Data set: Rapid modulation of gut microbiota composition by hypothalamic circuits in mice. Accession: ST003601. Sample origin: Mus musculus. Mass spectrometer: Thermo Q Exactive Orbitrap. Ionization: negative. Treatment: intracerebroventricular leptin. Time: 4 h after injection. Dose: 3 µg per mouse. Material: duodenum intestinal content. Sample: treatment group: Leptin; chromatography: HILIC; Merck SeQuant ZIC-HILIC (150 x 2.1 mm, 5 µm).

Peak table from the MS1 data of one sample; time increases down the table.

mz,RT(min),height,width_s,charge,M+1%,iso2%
340.1252,16.17,1.3e5,13,-,-,-
231.0612,16.17,1.2e5,19,-,-,-
212.0216,16.17,1.1e5,16,-,-,-
274.0111,16.17,9.5e4,13,-,-,-
253.9870,16.17,6.6e4,16,-,-,-
221.0325,16.17,3.4e4,16,-,-,-
222.0501,16.22,4.3e5,19,-,-,-
182.9978,16.22,1.2e5,93,-,-,-
248.0513,16.22,9.1e4,16,-,-,-
315.2040,16.22,6.4e4,13,-,-,-
88.0046,16.22,5.0e4,125,-,-,-
199.0510,16.22,4.9e4,19,-,-,-
162.0780,16.22,4.0e4,35,-,-,-
229.0062,16.28,8.2e4,55,-,-,-
159.9731,16.28,6.0e4,19,-,-,-
217.9926,16.28,3.7e4,13,-,-,-
68.9958,16.33,3.6e5,26,-,-,-
188.9339,16.33,4.2e4,74,-,-,-
144.0314,16.38,1.8e5,13,-,-,-
144.9930,16.38,4.7e4,343,-,-,-
139.0525,16.38,2.9e4,42,-,-,-
90.9750,16.38,2.9e4,42,-,-,-
75.0090,16.43,5.1e5,405,-,-,-
142.0521,16.43,2.6e5,16,-,-,-
102.0206,16.43,2.1e5,19,-,-,-
187.1096,16.43,1.8e5,16,-,-,-
182.9819,16.43,1.4e5,42,-,-,-
313.2387,16.43,1.1e5,23,-,-,-
171.0787,16.43,9.0e4,23,-,-,-
295.2280,16.43,5.5e4,142,-,-,-
199.1097,16.43,4.6e4,45,-,-,-
215.1404,16.43,3.7e4,39,-,-,-
666.1637,16.43,2.8e4,32,-,-,-
219.1103,16.49,7.8e5,13,-,-,-
183.1135,16.49,6.6e5,13,-,-,-
131.0838,16.49,5.5e5,16,-,-,-
174.1027,16.49,1.4e5,16,-,-,-
345.2146,16.49,1.4e5,16,-,-,-
533.1050,16.49,9.8e4,19,-,-,-
383.1933,16.49,6.7e4,13,-,-,-
319.0351,16.49,6.5e4,13,-,-,-
194.0830,16.49,5.6e4,231,-,-,-
91.0276,16.54,4.2e5,23,-,-,-
241.0921,16.54,4.1e5,19,1,8,-
236.1003,16.54,2.3e5,19,-,-,-
209.0818,16.54,1.3e5,16,-,-,-
251.1150,16.54,7.5e4,23,-,-,-
309.0795,16.54,7.4e4,26,-,-,-
263.1356,16.54,5.0e4,16,-,-,-
239.0779,16.54,3.2e4,97,-,-,-
136.0527,16.54,2.9e4,29,-,-,-
281.2489,16.54,2.5e4,13,-,-,-
269.0882,16.54,2.5e4,35,-,-,-
373.2209,16.60,1.5e5,16,-,-,-
258.0818,16.60,1.1e5,16,-,-,-
276.1386,16.60,9.0e4,13,-,-,-
224.0418,16.60,3.3e4,103,-,-,-
71.0139,16.65,1.8e5,681,-,-,-
272.1727,16.65,1.0e5,16,-,-,-
168.0790,16.65,5.3e4,16,-,-,-
114.9911,16.65,4.6e4,58,-,-,-
220.9627,16.65,3.9e4,87,-,-,-
68.9958,16.71,3.8e5,58,-,-,-
255.1099,16.71,3.4e5,13,-,-,-
573.2100,16.71,7.3e4,23,-,-,-
114.0208,16.71,4.1e4,48,-,-,-
187.8618,16.76,5.5e5,16,-,-,-
160.8431,16.76,3.9e5,16,-,-,-
162.8402,16.76,3.9e5,13,-,-,-
189.8589,16.76,3.2e5,13,-,-,-
214.8805,16.76,1.7e5,13,-,-,-
164.8372,16.76,1.3e5,13,-,-,-
248.9220,16.76,1.3e5,19,-,-,-
296.1365,16.76,6.5e4,13,-,-,-
173.0577,16.76,5.0e4,129,-,-,-
226.1032,16.76,4.4e4,29,-,-,-
345.2149,16.81,1.5e5,16,-,-,-
288.0948,16.81,1.5e5,13,-,-,-
229.0051,16.81,9.2e4,36,-,-,-
183.0561,16.81,2.9e4,42,-,-,-
145.0883,16.81,2.7e4,35,-,-,-
182.9973,16.87,1.3e5,58,-,-,-
142.9829,16.87,9.8e4,71,-,-,-
331.1989,16.87,7.9e4,16,-,-,-
568.3106,16.87,7.9e4,16,-,-,-
283.1046,16.87,7.2e4,13,-,-,-
255.0098,16.87,6.5e4,45,-,-,-
94.9726,16.87,5.7e4,42,-,-,-
91.0974,16.87,3.7e4,23,-,-,-
163.0412,16.87,3.7e4,23,-,-,-
229.9529,16.87,2.7e4,23,-,-,-
311.2228,16.87,2.6e4,19,-,-,-
235.9539,16.92,5.7e5,23,-,-,-
273.0201,16.92,4.1e5,16,-,-,-
218.9644,16.92,2.0e5,26,-,-,-
192.0345,16.92,1.7e5,16,-,-,-
103.0410,16.92,1.5e5,819,-,-,-
208.9351,16.92,1.4e5,48,-,-,-
172.9588,16.92,1.2e5,19,-,-,-
291.0286,16.92,1.1e5,16,-,-,-
185.0132,16.92,9.4e4,16,-,-,-
236.9536,16.92,6.0e4,58,-,-,-
129.0322,16.92,5.9e4,39,-,-,-
450.2858,16.92,4.8e4,36,-,-,-
210.9323,16.92,4.7e4,61,-,-,-
325.2387,16.92,4.7e4,279,-,-,-
217.9923,16.92,4.3e4,61,-,-,-
168.0442,16.92,3.5e4,52,-,-,-
145.0995,16.98,8.8e5,16,-,-,-
130.0886,16.98,3.1e5,16,-,-,-
436.2207,16.98,9.4e4,16,-,-,-
184.9937,16.98,8.3e4,122,-,-,-
90.9858,16.98,6.8e4,77,-,-,-
574.3100,16.98,6.8e4,13,-,-,-
237.9506,16.98,4.8e4,100,-,-,-
172.0989,16.98,4.6e4,103,-,-,-
98.0258,16.98,4.3e4,26,-,-,-
244.1669,17.03,1.9e5,13,-,-,-
91.0288,17.03,1.4e5,13,-,-,-
282.1208,17.03,6.9e4,13,-,-,-
92.0351,17.03,6.2e4,234,-,-,-
227.1406,17.03,3.7e4,23,-,-,-
182.9231,17.03,2.7e4,55,-,-,-
148.0450,17.08,1.9e5,55,-,-,-
145.0518,17.08,9.7e4,35,-,-,-
114.0574,17.08,5.2e4,32,-,-,-
181.0728,17.08,5.1e4,129,-,-,-
467.3017,17.08,4.5e4,100,-,-,-
115.0162,17.08,3.9e4,61,-,-,-
118.0241,17.08,3.8e4,58,-,-,-
225.0999,17.14,3.2e5,16,-,-,-
201.1253,17.14,1.5e5,29,-,-,-
313.2385,17.14,1.2e5,32,-,-,-
132.0679,17.14,6.9e4,84,-,-,-
141.0319,17.14,4.7e4,218,-,-,-
215.1403,17.14,4.4e4,39,-,-,-
119.0555,17.14,4.1e4,35,-,-,-
176.0396,17.14,4.1e4,35,-,-,-
139.0527,17.14,3.3e4,23,-,-,-
227.0779,17.14,2.9e4,36,-,-,-
255.1100,17.19,2.7e5,16,-,-,-
473.2267,17.19,1.3e5,13,-,-,-
164.9486,17.19,6.3e4,109,-,-,-
428.2513,17.19,5.9e4,16,-,-,-
226.9967,17.24,3.8e4,29,-,-,-
162.9836,17.24,3.4e4,42,-,-,-
159.9731,17.30,7.7e4,116,-,-,-
401.2915,17.30,4.8e4,48,-,-,-
343.1993,17.30,4.7e4,19,-,-,-
306.0765,17.30,2.7e4,39,-,-,-
313.1880,17.35,1.3e5,19,-,-,-
131.0838,17.35,4.8e4,32,-,-,-
91.0275,17.40,4.5e5,58,-,-,-
90.9803,17.40,3.3e5,22,-,-,-
182.9979,17.40,1.1e5,54,-,-,-
190.0191,17.46,4.1e4,83,-,-,-
118.9054,17.51,5.3e4,96,-,-,-
213.1251,17.51,4.0e4,54,-,-,-
139.0050,17.51,3.5e4,29,-,-,-
143.0362,17.56,3.5e4,61,-,-,-
68.9958,17.62,3.6e5,13,-,-,-
282.1207,17.62,1.0e5,13,-,-,-
254.0154,17.62,6.1e4,174,-,-,-
82.9466,17.62,5.1e4,106,-,-,-
137.0468,17.62,3.7e4,51,-,-,-
185.0576,17.62,3.2e4,29,-,-,-
157.0516,17.62,2.4e4,19,-,-,-
135.9222,17.62,2.4e4,22,-,-,-
248.9221,17.67,1.7e5,186,-,-,-
241.0947,17.67,1.2e5,19,-,-,-
181.9387,17.67,1.1e5,116,-,-,-
153.0317,17.67,4.1e4,71,-,-,-
209.9497,17.67,3.9e4,45,-,-,-
304.2364,17.67,3.7e4,29,-,-,-
271.2279,17.67,2.9e4,32,-,-,-
268.1049,17.72,2.0e5,19,-,-,-
211.0844,17.72,1.7e5,16,-,-,-
147.0311,17.72,6.0e4,141,-,-,-
148.0450,17.78,2.5e5,32,-,-,-
287.1724,17.78,1.0e5,13,-,-,-
96.0100,17.78,6.8e4,113,-,-,-
178.9783,17.78,5.2e4,260,-,-,-
173.0577,17.78,4.7e4,71,-,-,-
116.0729,17.78,4.1e4,55,-,-,-
175.9699,17.78,3.6e4,19,-,-,-
176.9178,17.83,2.8e5,16,-,-,-
198.8996,17.83,1.2e5,13,-,-,-
255.8221,17.83,8.6e4,29,-,-,-
124.9563,17.83,7.0e4,29,-,-,-
114.0574,17.83,5.3e4,35,-,-,-
159.9664,17.83,2.9e4,26,-,-,-
204.9251,17.88,4.2e4,35,-,-,-
283.2644,17.88,3.0e4,16,-,-,-
346.0561,17.88,2.8e4,19,-,-,-
91.0276,17.94,4.4e5,48,-,-,-
244.1417,17.94,1.7e5,13,-,-,-
229.0053,17.94,8.9e4,32,-,-,-
114.9911,17.94,4.5e4,42,-,-,-
401.2917,17.94,4.4e4,29,-,-,-
181.9483,17.94,3.9e4,80,-,-,-
